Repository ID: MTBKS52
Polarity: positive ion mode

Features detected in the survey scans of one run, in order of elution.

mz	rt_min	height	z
501.410	17.38	2.5e1	-
503.423	17.38	2.0e1	-
775.777	17.38	1.4e1	-
563.530	17.39	6.8e1	-
689.652	17.39	5.4e1	-
762.705	17.39	3.0e1	-
555.439	17.39	2.1e1	-
589.531	17.39	7.5e1	-
656.611	17.39	7.2e1	-
634.876	17.39	6.9e1	-
546.503	17.39	6.4e1	-
601.544	17.39	6.3e1	-
683.621	17.39	6.1e1	-
561.514	17.39	6.0e1	-
838.819	17.39	4.8e1	-
559.494	17.39	4.6e1	-
742.722	17.39	3.7e1	-
738.714	17.39	3.6e1	-
679.679	17.40	6.5e1	-
611.627	17.40	6.1e1	-
558.491	17.40	5.2e1	-
444.331	17.40	3.3e1	-
938.776	17.40	3.0e1	-
789.723	17.40	1.9e1	-
777.565	17.40	1.9e1	-
600.540	17.41	7.4e1	-
670.617	17.41	7.1e1	-
657.603	17.41	6.8e1	-
701.651	17.41	6.6e1	-
667.681	17.41	6.0e1	-
641.575	17.41	5.9e1	-
655.602	17.41	5.8e1	-
533.477	17.41	4.6e1	-
441.307	17.41	3.2e1	-
170.101	17.41	1.4e1	-
643.577	17.42	7.3e1	-
628.570	17.42	7.3e1	-
520.481	17.42	7.2e1	-
668.613	17.42	6.2e1	-
597.608	17.42	5.9e1	-
598.517	17.42	4.2e1	-
480.446	17.42	3.7e1	-
186.149	17.42	2.8e1	-
684.628	17.43	6.4e1	1
686.450	17.43	5.4e1	-
514.528	17.43	4.5e1	-
537.909	17.43	3.6e1	-
1042.806	17.43	2.6e1	-
102.126	17.43	2.3e1	-
780.728	17.43	2.2e1	-
476.416	17.43	1.9e1	-
447.904	17.43	1.8e1	-
482.458	17.44	4.8e1	-
719.698	17.44	4.3e1	-
721.727	17.44	3.7e1	-
385.291	17.44	2.9e1	-
809.860	17.44	2.8e1	-
716.699	17.44	5.9e1	-
573.506	17.44	5.6e1	-
542.560	17.44	4.6e1	-
756.720	17.44	3.5e1	-
774.773	17.44	2.1e1	-
755.700	17.44	2.0e1	-
586.526	17.45	7.2e1	-
675.639	17.45	6.9e1	-
682.627	17.45	5.6e1	-
746.734	17.45	4.2e1	-
466.436	17.45	2.8e1	-
765.527	17.45	2.3e1	-
757.745	17.45	2.1e1	-
471.341	17.45	1.7e1	-
706.703	17.46	6.7e1	-
714.680	17.46	6.1e1	-
643.592	17.46	5.5e1	-
694.685	17.47	6.7e1	-
689.667	17.47	6.2e1	-
703.684	17.47	5.3e1	-
129.989	17.47	4.4e1	-
525.508	17.47	4.4e1	-
709.631	17.47	3.9e1	-
493.434	17.47	3.2e1	-
497.476	17.47	3.1e1	-
1142.727	17.47	1.8e1	-
449.378	17.47	1.7e1	-
600.548	17.48	7.3e1	-
700.669	17.48	7.0e1	-
539.533	17.48	6.7e1	-
570.589	17.48	6.7e1	-
469.925	17.48	5.6e1	-
730.709	17.48	5.5e1	-
492.457	17.48	4.2e1	-
513.515	17.48	2.8e1	-
1006.761	17.48	1.9e1	-
692.687	17.49	7.3e1	-
687.652	17.49	6.0e1	-
640.558	17.49	5.5e1	-
535.499	17.49	5.4e1	-
722.723	17.49	4.7e1	-
533.487	17.49	4.5e1	-
482.467	17.49	4.4e1	-
693.700	17.49	4.3e1	-
504.458	17.49	3.2e1	-
490.441	17.49	2.8e1	-
745.719	17.49	2.3e1	-
501.420	17.49	1.9e1	-
575.523	17.50	7.0e1	-
541.553	17.50	4.5e1	-
528.539	17.50	3.8e1	-
760.754	17.50	3.2e1	-
468.454	17.50	2.8e1	-
611.618	17.50	6.0e1	-
547.493	17.50	5.7e1	-
541.542	17.50	5.1e1	-
498.505	17.50	5.0e1	-
701.654	17.50	4.4e1	-
605.900	17.50	3.5e1	-
560.518	17.51	7.5e1	-
546.500	17.51	6.4e1	-
532.482	17.51	6.1e1	-
587.521	17.51	5.5e1	-
558.500	17.51	5.5e1	-
401.938	17.51	3.5e1	-
102.127	17.51	1.7e1	-
680.692	17.52	7.2e1	-
629.568	17.52	6.5e1	-
413.273	17.52	5.5e1	-
558.491	17.52	5.5e1	-
726.677	17.52	5.2e1	-
585.507	17.52	4.3e1	-
326.874	17.52	3.5e1	-
598.819	17.52	1.8e1	-
661.625	17.53	7.4e1	-
572.513	17.53	6.1e1	-
718.713	17.53	5.7e1	-
641.584	17.53	5.7e1	-
494.469	17.53	5.0e1	-
730.713	17.53	4.8e1	-
655.591	17.53	4.5e1	-
974.806	17.53	2.8e1	-
589.532	17.54	7.5e1	-
642.590	17.54	7.3e1	-
563.529	17.54	7.2e1	-
670.624	17.54	6.6e1	-
673.623	17.54	6.4e1	-
559.487	17.54	5.1e1	-
406.333	17.54	4.2e1	-
544.484	17.54	4.1e1	-
597.504	17.54	3.7e1	-
470.465	17.54	3.7e1	-
401.938	17.54	3.5e1	-
742.504	17.54	3.2e1	-
500.523	17.54	2.6e1	-
304.977	17.54	2.1e1	-
514.426	17.54	2.0e1	-
909.808	17.54	1.7e1	-
589.545	17.55	7.4e1	-
704.688	17.55	7.0e1	-
715.674	17.55	5.0e1	-
506.471	17.55	4.9e1	-
533.469	17.55	4.6e1	-
712.669	17.55	4.6e1	-
746.730	17.55	3.8e1	-
355.282	17.55	3.0e1	-
493.444	17.55	2.8e1	-
723.745	17.55	2.8e1	-
499.500	17.55	2.3e1	-
708.509	17.55	2.1e1	-
668.632	17.55	7.2e1	-
716.694	17.55	6.8e1	-
640.570	17.55	5.4e1	-
507.463	17.55	3.9e1	-
518.469	17.55	3.9e1	-
713.676	17.55	3.6e1	-
170.098	17.55	1.8e1	-
671.614	17.56	5.7e1	-
539.535	17.56	5.5e1	-
575.520	17.56	5.4e1	-
486.504	17.56	2.4e1	-
556.473	17.56	2.3e1	-
516.458	17.56	2.2e1	-
479.437	17.56	1.9e1	-
464.422	17.56	1.8e1	-
651.659	17.57	7.3e1	-
663.656	17.57	6.9e1	-
698.649	17.57	6.5e1	-
683.621	17.57	4.9e1	-
523.503	17.57	4.6e1	-
338.345	17.57	2.7e1	-
490.432	17.57	2.3e1	-
449.365	17.57	2.0e1	-
519.453	17.58	3.4e1	-
749.720	17.58	2.0e1	-
570.575	17.59	5.2e1	-
654.599	17.59	4.9e1	-
583.596	17.59	4.5e1	-
756.709	17.59	3.7e1	-
537.921	17.59	3.6e1	-
597.620	17.59	3.5e1	-
938.777	17.59	3.3e1	-
157.086	17.59	3.0e1	-
763.504	17.59	1.9e1	-
666.662	17.60	7.2e1	-
679.660	17.60	5.7e1	-
186.150	17.60	3.5e1	-
326.874	17.60	3.5e1	-
555.564	17.60	3.4e1	-
197.977	17.60	2.8e1	-
100.113	17.61	5.1e1	-
569.586	17.61	3.4e1	-
499.902	17.61	1.5e1	-
692.705	17.61	6.0e1	-
494.472	17.61	4.1e1	-
559.501	17.61	4.0e1	-
731.686	17.61	3.4e1	-
487.371	17.61	3.4e1	-
462.849	17.61	2.1e1	-
483.473	17.61	1.4e1	-
443.336	17.62	2.8e1	-
583.876	17.62	2.3e1	-
741.872	17.63	5.4e1	-
727.691	17.63	2.7e1	-
1414.673	17.63	2.3e1	-
1074.738	17.64	4.2e1	-
717.680	17.64	4.1e1	-
839.836	17.64	3.0e1	-
626.533	17.64	3.0e1	-
939.776	17.64	2.2e1	-
501.410	17.64	1.6e1	-
938.761	17.65	4.8e1	-
653.569	17.65	4.3e1	-
528.546	17.65	3.7e1	-
516.447	17.65	2.3e1	-
450.396	17.65	1.8e1	-
1210.731	17.66	3.2e1	-
598.822	17.66	2.4e1	-
964.775	17.66	2.2e1	-
1482.680	17.66	2.1e1	-
698.662	17.66	4.9e1	-
523.494	17.66	4.7e1	-
728.702	17.66	4.7e1	-
537.913	17.66	4.5e1	-
1006.754	17.66	4.1e1	-
655.575	17.66	3.6e1	-
1013.826	17.66	3.2e1	-
1278.689	17.66	2.6e1	-
294.941	17.66	2.6e1	-
1045.766	17.66	2.0e1	-
357.256	17.66	1.9e1	-
1246.761	17.67	7.0e1	-
870.774	17.67	5.9e1	-
406.330	17.67	4.5e1	-
446.884	17.67	2.7e1	-
1518.709	17.67	2.4e1	-
1346.680	17.67	2.2e1	-
854.790	17.67	2.2e1	-
651.651	17.68	6.8e1	-
730.701	17.68	5.3e1	-
1142.731	17.68	3.4e1	-
511.498	17.68	3.3e1	-
492.445	17.68	2.7e1	-
1111.776	17.68	2.4e1	-
803.791	17.68	1.8e1	-
755.682	17.68	1.7e1	-
706.706	17.69	5.6e1	-
708.699	17.69	4.8e1	-
673.887	17.69	4.8e1	-
685.439	17.69	4.2e1	-
733.716	17.69	3.0e1	-
787.828	17.69	2.2e1	-
909.775	17.69	1.7e1	-
514.865	17.69	1.6e1	-
546.498	17.70	5.6e1	-
525.512	17.70	5.1e1	-
558.494	17.70	4.4e1	-
577.549	17.71	7.5e1	-
600.549	17.71	6.8e1	-
802.784	17.71	6.7e1	-
642.598	17.71	6.3e1	-
520.478	17.71	6.2e1	-
687.634	17.71	5.6e1	-
242.926	17.71	3.4e1	-
527.532	17.71	3.3e1	-
742.692	17.71	3.2e1	-
694.483	17.71	2.8e1	-
516.452	17.71	2.5e1	-
718.830	17.71	1.9e1	-
567.568	17.72	7.5e1	-
510.504	17.72	6.9e1	-
741.867	17.72	5.1e1	-
877.839	17.72	4.3e1	-
697.633	17.72	4.2e1	-
544.479	17.72	3.9e1	-
582.850	17.72	1.7e1	-
677.667	17.72	5.3e1	-
625.646	17.72	4.5e1	-
545.482	17.72	4.0e1	-
129.987	17.72	3.7e1	-
748.750	17.72	3.1e1	-
615.552	17.73	6.2e1	-
555.546	17.73	5.4e1	-
571.496	17.73	4.6e1	-
496.482	17.73	4.4e1	-
530.460	17.73	2.7e1	-
561.506	17.74	6.4e1	-
691.675	17.74	5.5e1	-
710.643	17.74	4.4e1	-
683.623	17.74	4.2e1	-
559.486	17.74	4.2e1	-
557.472	17.74	3.8e1	-
519.456	17.74	3.8e1	-
695.593	17.74	3.7e1	-
756.721	17.74	3.7e1	-
492.447	17.74	3.2e1	-
667.693	17.74	3.2e1	-
497.472	17.74	3.1e1	-
597.491	17.74	3.0e1	-
1314.736	17.74	2.9e1	-
294.938	17.74	2.6e1	-
753.694	17.74	2.6e1	-
922.812	17.74	2.3e1	-
975.835	17.74	2.0e1	-
704.690	17.75	7.2e1	-
577.537	17.75	7.1e1	-
716.698	17.75	6.1e1	-
549.510	17.75	6.1e1	-
523.487	17.75	4.7e1	-
754.699	17.75	2.6e1	-
542.455	17.75	2.3e1	-
490.441	17.75	2.2e1	-
657.596	17.76	7.0e1	-
673.626	17.76	6.6e1	-
601.533	17.76	6.6e1	-
629.572	17.76	5.9e1	-
734.784	17.76	5.8e1	-
547.487	17.76	5.6e1	-
685.640	17.76	4.9e1	-
605.890	17.76	4.2e1	-
742.716	17.76	3.8e1	-
454.438	17.76	1.8e1	-
447.904	17.76	1.6e1	-
589.538	17.77	7.3e1	-
560.514	17.77	7.2e1	-
551.531	17.77	7.0e1	-
734.771	17.77	6.9e1	-
539.532	17.77	5.6e1	-
495.472	17.77	3.1e1	-
493.454	17.77	2.2e1	-
686.644	17.77	7.1e1	-
553.538	17.77	6.8e1	-
700.664	17.77	6.7e1	1
570.473	17.77	3.1e1	-
484.483	17.77	3.0e1	-
504.443	17.77	2.9e1	-
431.924	17.77	2.0e1	-
603.553	17.78	7.2e1	-
563.526	17.78	7.2e1	-
675.645	17.78	6.9e1	-
573.512	17.78	5.3e1	-
509.489	17.78	3.7e1	-
738.678	17.78	3.0e1	-
326.877	17.78	2.4e1	-
597.603	17.79	7.4e1	-
702.674	17.79	6.8e1	-
587.516	17.79	5.2e1	-
506.465	17.79	4.8e1	-
105.955	17.79	3.4e1	-
338.341	17.79	2.4e1	-
304.890	17.82	6.7e1	-
137.964	17.82	5.3e1	-
269.887	17.82	5.3e1	-
101.509	17.82	4.2e1	-
178.991	17.82	3.5e1	-
422.797	17.83	5.3e1	-
263.872	17.83	2.9e1	-
165.984	17.83	7.2e1	-
420.789	17.83	5.5e1	-
439.789	17.83	3.0e1	-
138.970	17.84	4.5e1	-
224.986	17.84	2.9e1	-
516.739	17.84	2.7e1	-
163.991	17.84	2.6e1	-
158.000	17.84	2.5e1	-
506.707	17.84	1.6e1	-
112.961	17.85	6.5e1	-
126.968	17.85	6.4e1	-
156.968	17.86	4.6e1	-
158.005	17.86	1.9e1	-
359.803	17.87	2.7e1	-
109.021	17.87	2.2e1	-
109.965	17.87	1.9e1	-
239.887	17.88	6.3e1	-
313.814	17.88	3.2e1	-
174.957	17.89	6.9e1	-
294.864	17.89	5.0e1	-
291.865	17.89	2.0e1	-
526.678	17.89	1.2e1	-
201.977	17.90	4.6e1	-
112.958	17.91	7.1e1	-
145.930	17.91	4.3e1	-
321.879	17.91	1.7e1	-
